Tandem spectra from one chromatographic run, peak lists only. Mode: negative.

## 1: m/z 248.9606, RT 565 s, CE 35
strong (>30%): 112.9853
weak (<5%): 92.9196 136.9095 177.0921

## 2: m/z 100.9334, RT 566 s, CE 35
strong (>30%): 53.5369 81.4196 84.8080 87.1369 87.2201 87.3218 91.0034 94.3646 98.3909

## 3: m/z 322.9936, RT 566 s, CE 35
strong (>30%): 178.9923 216.9890 254.9859 282.9813 302.9871
medium (5-30%): 61.9880 78.9507 92.9954 119.9466 154.9921 166.9924 182.9651 192.9883 198.9987 204.9894 219.0044 236.9949

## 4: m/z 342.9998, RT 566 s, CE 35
strong (>30%): 216.9890 282.9808 302.9865 322.9941
medium (5-30%): 61.9879 68.9954 74.0240 92.9952 122.0595 130.9912 142.0849 142.9920 161.8200 167.1540 183.0354 189.1153 190.0042 192.9888 254.9861 257.8849

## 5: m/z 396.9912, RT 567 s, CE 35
strong (>30%): 68.9953 102.9330 112.9853 130.9921 146.9231
medium (5-30%): 61.9880 115.0774 143.1063 149.9871 150.0005 177.0644 180.9892 192.9284 192.9894 193.1619 194.9881 220.9845 316.9827 323.1205 336.9728 356.9779 396.9886

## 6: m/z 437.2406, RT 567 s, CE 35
strong (>30%): 61.9881

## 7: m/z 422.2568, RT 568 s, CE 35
strong (>30%): 375.2479 376.2507
medium (5-30%): 278.9861 298.9922 374.2447
weak (<5%): 292.9828 318.9983 377.2527

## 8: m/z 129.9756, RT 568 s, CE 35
strong (>30%): 61.9881

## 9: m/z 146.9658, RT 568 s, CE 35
strong (>30%): 61.9881

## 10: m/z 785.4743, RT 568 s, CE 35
strong (>30%): 253.2170 410.2216
medium (5-30%): 184.1610 254.2207 262.2908 374.2450 385.4688 398.3195 406.1210 502.2117 694.9467 717.4682 759.1203

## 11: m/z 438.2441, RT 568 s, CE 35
strong (>30%): 61.9881
weak (<5%): 378.9800

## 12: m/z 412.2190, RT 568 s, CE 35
strong (>30%): 61.9879 118.9922 168.9889 207.9192 268.9825 306.1995 307.7778 352.9833 368.9756
medium (5-30%): 114.0292 289.0247 349.0086

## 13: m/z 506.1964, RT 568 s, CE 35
strong (>30%): 100.9333 130.9438
weak (<5%): 61.9880 101.9332 115.9202 341.9857

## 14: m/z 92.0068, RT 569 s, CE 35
strong (>30%): 60.4025 61.7918 62.7646 66.4129 67.9539 69.0684 80.6124 80.7407 85.5698 88.7304

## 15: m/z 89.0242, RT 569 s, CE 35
strong (>30%): 89.0241
medium (5-30%): 57.9772 71.0761

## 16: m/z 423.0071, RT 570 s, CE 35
strong (>30%): 278.9860 376.2509
medium (5-30%): 242.9863 248.9955 292.9831 298.9918 316.9825 318.9986 374.2448 375.2477 377.2523
weak (<5%): 61.9879 68.9953 92.9953 192.9887 218.9816 228.9886 230.9870 266.9862 276.9896 296.9963 336.9736

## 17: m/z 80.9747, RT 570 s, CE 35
strong (>30%): 52.6480 53.3732 53.4586 66.9805 67.3389 72.2849

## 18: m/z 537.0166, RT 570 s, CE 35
strong (>30%): 61.9880 352.9825 372.9889 392.9957 413.0001
medium (5-30%): 86.9857 112.9849 129.9754 266.9857 302.9858 308.9967 316.9834 322.9926 340.9821 353.9873 366.9795 388.9829 390.9803 433.0088 497.0016
weak (<5%): 54.0460 76.0095

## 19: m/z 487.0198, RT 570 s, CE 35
strong (>30%): 302.9859 322.9922 342.9987 363.0048
medium (5-30%): 61.9879 110.9752 146.9653 150.0020 204.9895 252.9893 266.9862 278.9870 290.9870 292.9851 300.9904 316.9834 338.9865 340.9826 380.9776 382.9751 383.0101 386.9867

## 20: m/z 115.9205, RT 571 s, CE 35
strong (>30%): 99.9255 115.9204
medium (5-30%): 53.8149 57.6241 63.4786 66.7645 69.2453 71.1670 82.2072 83.8015 90.4090 90.5583

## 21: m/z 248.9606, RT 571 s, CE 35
strong (>30%): 112.9853
weak (<5%): 92.9196 136.9093 156.1359

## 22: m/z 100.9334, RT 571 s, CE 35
strong (>30%): 52.0566 57.1973 67.7671 69.3433 74.0090 82.4808 88.5882

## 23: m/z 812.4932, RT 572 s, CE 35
strong (>30%): 61.9878 149.9840 149.9907 150.0034 253.2175 745.5029
medium (5-30%): 147.9432 149.9775 167.7937 308.3015 491.9253 589.5768

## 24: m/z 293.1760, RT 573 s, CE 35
strong (>30%): 220.1467 221.1545 236.1052
medium (5-30%): 71.0136 192.1154 205.1232
weak (<5%): 177.0919 218.0944 222.1579 293.1760

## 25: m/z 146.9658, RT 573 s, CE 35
strong (>30%): 61.9881

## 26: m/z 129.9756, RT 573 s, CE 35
strong (>30%): 61.9881

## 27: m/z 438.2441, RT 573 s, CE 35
strong (>30%): 61.9880 266.9860 338.9868 354.9788 378.9797
medium (5-30%): 68.9953 70.9135 81.0147 112.9849 166.9241 172.9634 183.0204 231.2913 290.9858 304.9822 311.1675 314.9868 318.9808 332.9776 358.9933 379.0023

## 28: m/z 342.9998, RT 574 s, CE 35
strong (>30%): 78.9585 216.9894 254.9863 282.9810
medium (5-30%): 62.0625 73.0922 133.0992 149.9810 149.9878 150.0011 150.0079 163.9283 166.9919 192.9888 204.9890 282.9966 318.0610 322.9933

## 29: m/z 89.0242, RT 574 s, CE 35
strong (>30%): 89.0239
medium (5-30%): 75.9262 75.9762 83.0252

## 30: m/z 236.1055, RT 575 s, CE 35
strong (>30%): 101.9408 145.9304 177.0916 236.1053
medium (5-30%): 95.8902 96.9426 122.0095 151.9073

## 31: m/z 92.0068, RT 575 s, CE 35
strong (>30%): 52.4531 52.8480 53.3884 53.5843 65.7293 69.3173 72.3553 74.4148

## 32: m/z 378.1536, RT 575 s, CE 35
strong (>30%): 61.9880 146.9608 174.9559 311.1684
medium (5-30%): 68.9954 88.9766 112.9851 183.0118 220.1460 221.1541 230.9857 236.1048 242.9431 282.9818 290.9858 292.9832 293.1756 318.9808 353.0290 354.7348 378.1529

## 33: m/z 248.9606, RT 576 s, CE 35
strong (>30%): 112.9853
weak (<5%): 72.0283 92.9196 136.9094 199.9178

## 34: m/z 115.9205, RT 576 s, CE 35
strong (>30%): 99.9254 115.9204
medium (5-30%): 55.6427 57.4260 57.9348 62.4892 63.5990 68.6485 76.6734 88.7574

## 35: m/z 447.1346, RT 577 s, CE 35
strong (>30%): 447.1339
medium (5-30%): 78.9587 149.0005
weak (<5%): 61.9879 68.9953 96.9690 146.9605 158.9247 174.9556 179.0112 242.9432 302.9856 311.1682 320.9971 322.9927 342.9993 417.1238 431.1030

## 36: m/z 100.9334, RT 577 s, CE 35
strong (>30%): 51.2692 59.4324 60.5648 63.5394 71.4656 85.9708

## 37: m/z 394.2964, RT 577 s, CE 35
strong (>30%): 61.9880 102.9483 146.9382 190.9278 326.1882 354.9800
medium (5-30%): 65.9668 68.9130 69.0909 75.9771 95.0337 99.1219 150.8594 180.9893 189.9317 266.9873 314.9873 330.9795

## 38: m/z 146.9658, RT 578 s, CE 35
strong (>30%): 61.9881

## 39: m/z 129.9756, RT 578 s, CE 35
strong (>30%): 61.9881

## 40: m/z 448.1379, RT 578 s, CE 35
strong (>30%): 448.1374
medium (5-30%): 61.9879 78.9587 149.0004 368.9774
weak (<5%): 54.0674 82.9052 88.9051 149.9291 159.9788 175.0047 249.8857 266.9854 281.0011 284.9954 305.0009 312.1726 318.9793 327.0642 340.3212 355.1685 388.9825

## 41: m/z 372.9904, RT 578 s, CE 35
strong (>30%): 216.9894 228.9889 248.9955 266.9862 269.0014 304.9826 332.9779 352.9833
medium (5-30%): 130.9927 159.0197 204.9236 205.9002 242.9865 254.9865 264.9883 286.9921 294.2079

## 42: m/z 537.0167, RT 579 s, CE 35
strong (>30%): 61.9880 352.9824 372.9888 392.9953 413.0027
medium (5-30%): 53.9446 66.0647 75.8882 112.9851 129.9752 266.9863 268.0278 302.9855 314.9868 322.9922 340.9812 350.9857 366.9783 370.9909 393.4627 408.9908 431.3337

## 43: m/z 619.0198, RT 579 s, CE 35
strong (>30%): 414.9795 434.9862 454.9917 474.9974
medium (5-30%): 61.9879 120.0032 174.0849 243.2533 255.2334 269.8583 345.9844 364.9832 376.9835 384.9886 392.9769 404.9954 428.9730 495.0043 617.2182

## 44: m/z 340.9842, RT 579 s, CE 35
strong (>30%): 92.9953 183.0119 204.9888 216.9891 236.9955 254.9865 320.9772
medium (5-30%): 60.0003 61.9879 69.0007 136.1077 143.0594 149.9872 150.0058 154.9924 174.9986 176.8717 257.0020 292.9836

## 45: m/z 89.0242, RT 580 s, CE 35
strong (>30%): 89.0241
medium (5-30%): 53.7607 54.0581 72.4249 79.9739 84.7627

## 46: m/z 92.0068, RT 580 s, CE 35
strong (>30%): 52.1345 54.2598 55.5584 72.6731 81.4614

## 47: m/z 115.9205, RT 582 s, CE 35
strong (>30%): 99.9254 115.9204
medium (5-30%): 80.9884

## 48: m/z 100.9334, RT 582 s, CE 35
strong (>30%): 56.6712 60.5642 66.9645 67.7131 73.3942 81.1369 96.2348 99.1386

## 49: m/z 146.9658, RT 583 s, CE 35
strong (>30%): 61.9881

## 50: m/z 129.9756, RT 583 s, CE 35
strong (>30%): 61.9881

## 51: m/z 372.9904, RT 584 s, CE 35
strong (>30%): 228.9894 248.9958 266.9860 332.9778
medium (5-30%): 61.9878 98.8543 108.9907 161.2077 216.9892 242.9857 269.0018 282.9809 286.9923 295.1954 304.9831 312.9906 321.3538 352.9839 366.1708

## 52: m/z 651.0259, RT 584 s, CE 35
strong (>30%): 376.9828 426.9792 446.9859 466.9912 486.9963
medium (5-30%): 53.0813 61.9880 237.9183 266.9861 278.9861 286.7216 305.0007 311.1682 349.7899 352.9850 390.9804 396.9898 416.9952 440.9767 507.0053 529.2207 530.9869

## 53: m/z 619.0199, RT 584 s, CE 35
strong (>30%): 414.9797 434.9863 454.9918 474.9981
medium (5-30%): 58.0139 61.9879 61.9896 112.9851 152.9955 255.2332 266.9850 340.9831 345.9856 364.9827 384.9893 391.2257 392.9773 404.9972 405.1442 433.8078 495.0054 515.0129

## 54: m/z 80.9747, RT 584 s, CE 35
strong (>30%): 51.2091 51.6049 55.8460 56.1086 56.1104 59.5953 60.2716 65.0008

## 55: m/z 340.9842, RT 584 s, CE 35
strong (>30%): 92.9956 183.0116 192.9894 216.9890 236.9948 254.9859 320.9779
medium (5-30%): 92.0307 98.9321 144.9636 149.9828 150.0031 150.0095 165.8468 166.9923 184.0147 185.0065 189.1459 283.1283

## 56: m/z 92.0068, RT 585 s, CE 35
strong (>30%): 58.7493 64.6425 80.8032

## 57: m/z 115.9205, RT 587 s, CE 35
strong (>30%): 99.9255 115.9204
medium (5-30%): 55.6603 67.7292 84.2395 101.7996

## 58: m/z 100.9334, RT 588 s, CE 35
strong (>30%): 54.8010 60.0238 62.1129 63.1022 63.2021 65.2960 69.3031 70.8485 71.5851 75.2883 85.2144 85.9738 88.1092

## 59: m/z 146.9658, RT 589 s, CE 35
strong (>30%): 61.9881

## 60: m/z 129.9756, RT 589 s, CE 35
strong (>30%): 61.9881

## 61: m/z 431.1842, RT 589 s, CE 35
strong (>30%): 50.0387 61.9880 68.9954 136.1678 158.9782 180.9888 228.9894 236.0547 304.9833

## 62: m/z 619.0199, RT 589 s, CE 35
strong (>30%): 414.9794 434.9855 454.9923 474.9981
medium (5-30%): 61.9879 96.9795 152.9954 209.0547 245.0968 252.9905 255.2325 266.9867 288.3120 312.9850 322.9937 364.9835 384.9892 391.2274 404.9936 428.9763 495.0047 518.9906

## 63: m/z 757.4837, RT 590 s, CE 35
strong (>30%): 253.2170 254.2204 255.2327 689.4957
medium (5-30%): 61.9879 256.2362 688.4922
weak (<5%): 68.8999 78.9587 85.9353 96.1049 100.9331 140.0112 182.9238 323.6933 351.3401 356.4170 453.2789 672.0432 757.4828

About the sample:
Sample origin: Vibrio cholerae
Mass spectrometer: Thermo Fusion Orbitrap
Method: rp neg
Strain: N16961 background
Material: bacterial cells
Run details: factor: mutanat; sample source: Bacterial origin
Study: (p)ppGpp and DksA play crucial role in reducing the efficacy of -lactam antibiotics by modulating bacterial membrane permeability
